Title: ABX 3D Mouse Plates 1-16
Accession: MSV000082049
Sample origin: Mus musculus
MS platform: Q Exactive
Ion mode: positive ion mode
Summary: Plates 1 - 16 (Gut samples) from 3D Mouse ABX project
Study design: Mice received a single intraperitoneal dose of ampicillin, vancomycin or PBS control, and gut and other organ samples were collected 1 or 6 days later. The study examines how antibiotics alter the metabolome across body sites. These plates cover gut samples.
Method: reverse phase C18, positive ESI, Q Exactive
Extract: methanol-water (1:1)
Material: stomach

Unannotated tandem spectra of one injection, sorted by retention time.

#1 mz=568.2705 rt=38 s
129.1022:65
130.0897:70
171.9703:66
410.2027:302
451.2296:107
497.2341:317
568.2718:999

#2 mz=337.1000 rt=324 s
86.8779:828
132.8896:863
188.1042:999
312.1836:925

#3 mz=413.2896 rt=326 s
72.0811:112
223.0038:63
301.1415:83
315.9974:70
378.3364:98
395.3644:253
413.2905:999

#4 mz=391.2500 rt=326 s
71.0859:78
149.0238:457
212.1875:56
246.9298:58
260.7175:79
309.2583:123
391.2466:999

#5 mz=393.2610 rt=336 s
100.0000:24
264.2138:29
353.2004:107
369.1958:45
393.2622:999

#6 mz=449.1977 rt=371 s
136.9312:112
154.9419:345
172.9526:738
190.9631:240
210.9682:378
228.9789:442
246.9899:61
393.1744:94
431.1852:104
449.1985:999

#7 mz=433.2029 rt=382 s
136.9315:125
154.9420:378
172.9526:883
190.9633:301
192.9584:62
210.9679:124
212.9828:57
228.9786:91
415.1929:124
433.2038:999

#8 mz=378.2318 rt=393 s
241.1120:38
243.0901:188
261.1014:99
319.1948:379
336.1709:31
337.2054:999
338.2098:36
355.2169:473

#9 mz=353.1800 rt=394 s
67.0548:45
81.0704:46
95.0859:42
109.1012:42
256.0040:39
259.0621:171
333.1509:153
335.1671:999
336.1710:96
353.1788:376

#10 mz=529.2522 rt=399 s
86.0967:40
104.1072:297
154.1591:44
198.9745:999
226.9409:212
280.6902:46
437.2047:548
470.2782:67
529.2511:75

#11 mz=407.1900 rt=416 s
241.0532:42
281.0994:30
329.1194:55
331.1366:147
332.1466:42
333.1516:999
334.1544:132
407.1888:51

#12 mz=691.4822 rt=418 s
317.1793:186
321.2108:352
335.1904:36
339.2211:999
340.2255:35
357.2318:557
691.4834:36

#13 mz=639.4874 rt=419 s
89.1265:39
104.1073:183
201.9241:49
307.7106:52
321.2109:476
339.2206:999
357.2327:761
358.2379:67
639.4824:74

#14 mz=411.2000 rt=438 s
157.0163:420
181.0524:296
189.0062:306
215.0219:524
229.0369:313
243.0165:312
334.1556:308
336.1706:999
337.1718:319
411.2051:468

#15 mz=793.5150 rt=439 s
319.1947:891
320.1975:65
337.2054:999
338.2097:87
360.2227:40
393.2321:362
439.2359:77

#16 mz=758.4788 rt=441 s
204.0090:33
252.0804:62
328.1487:34
330.1647:183
331.1725:999
332.1757:106
348.1768:33
374.1927:41
404.2017:252
405.2061:43

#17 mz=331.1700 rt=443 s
171.0143:87
230.1095:78
308.8980:110
331.1734:999

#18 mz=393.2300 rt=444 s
56.9653:40
81.0698:42
89.0599:48
155.0106:133
206.8568:37
319.1945:880
320.1987:72
337.2052:999
338.2097:61
360.2207:65

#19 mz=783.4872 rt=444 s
76.0259:32
184.0737:47
258.8574:39
319.1946:999
337.2052:919
338.2096:44
393.2315:387
745.4337:40

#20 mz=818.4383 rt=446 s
62.9823:143
88.9976:119
325.2120:999
428.1613:83
446.1867:72
521.7092:108
774.7206:97

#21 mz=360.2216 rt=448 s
103.8858:62
162.9222:63
163.0260:55
229.2789:70
239.8893:71
294.2861:70
319.1956:999
337.2061:936

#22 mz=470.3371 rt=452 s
125.8863:51
321.2769:545
334.3682:62
351.9097:57
399.7454:56
470.3370:999

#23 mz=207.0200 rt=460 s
115.9642:999
116.9724:58
133.9748:379
156.9909:62
165.9911:64
184.0018:113

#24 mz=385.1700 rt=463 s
140.9846:272
143.0006:205
155.0007:250
169.0159:276
174.9907:406
185.0110:252
189.0058:999
203.0212:281
211.0275:260
385.1684:782

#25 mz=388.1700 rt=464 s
132.9955:132
144.9958:128
176.9857:303
191.0011:999
192.0044:222
192.9964:215
205.0166:206
207.0117:128
211.0065:243
388.1657:234

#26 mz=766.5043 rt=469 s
238.0659:90
256.0761:172
270.0909:55
335.1683:83
336.1743:999
337.1812:423
339.2894:520
354.1841:100
355.1940:313
410.2127:277

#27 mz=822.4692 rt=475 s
53.9242:32
62.9822:105
88.9977:336
225.1560:33
311.7198:31
327.2274:999
328.2326:98
430.1764:237
544.6252:32
822.4747:39

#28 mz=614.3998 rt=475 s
55.9351:75
143.0469:48
202.0462:46
275.0745:185
277.0889:76
278.0977:85
332.1455:107
334.1589:999
335.1664:48
467.6553:58

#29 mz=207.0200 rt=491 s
115.9642:999
116.9722:58
133.9748:387
156.9908:61
165.9911:62
184.0018:107

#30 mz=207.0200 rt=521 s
115.9642:999
116.9722:62
133.9747:365
156.9908:58
165.9911:62
184.0017:107

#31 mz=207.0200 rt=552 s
115.9642:999
116.9722:58
133.9747:384
156.9908:63
165.9911:62
184.0017:107

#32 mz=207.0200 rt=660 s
115.9642:999
133.9748:435
156.9905:86
165.1137:36
165.9914:82
184.0022:123

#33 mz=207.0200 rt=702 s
115.9643:999
116.9724:63
124.0870:36
133.9749:400
156.9912:55
165.1137:39
165.9918:53
184.0019:108

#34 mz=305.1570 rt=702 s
64.9780:27
80.0807:21
90.9680:22
90.9768:102
141.1364:23
167.8559:22
200.7607:27
211.1526:24
305.1573:999

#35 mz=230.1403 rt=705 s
148.0872:218
148.9774:420
149.0712:109
171.9935:303
189.1146:165
190.0978:75
207.0018:298
207.0197:208
211.1263:137
230.1423:999

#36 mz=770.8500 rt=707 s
90.9768:432
158.9645:512
226.9520:999
362.9277:169
430.9143:46

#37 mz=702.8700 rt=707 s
59.0498:50
90.9769:459
158.9645:482
226.9521:999
226.9747:38
362.9274:113

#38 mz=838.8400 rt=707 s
90.9770:293
158.9645:369
214.8233:58
226.9520:999
230.8747:65
283.2721:88
328.2444:82
362.9260:149
434.7545:70
797.9380:77

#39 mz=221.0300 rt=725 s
84.9599:55
154.0292:123
156.9692:109
198.0190:999
198.9288:60

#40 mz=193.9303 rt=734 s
58.0657:274
111.9685:254
129.9792:159
135.0443:999
141.9705:88
142.9785:147
170.9140:284
170.9734:221
188.9248:899
193.9304:590
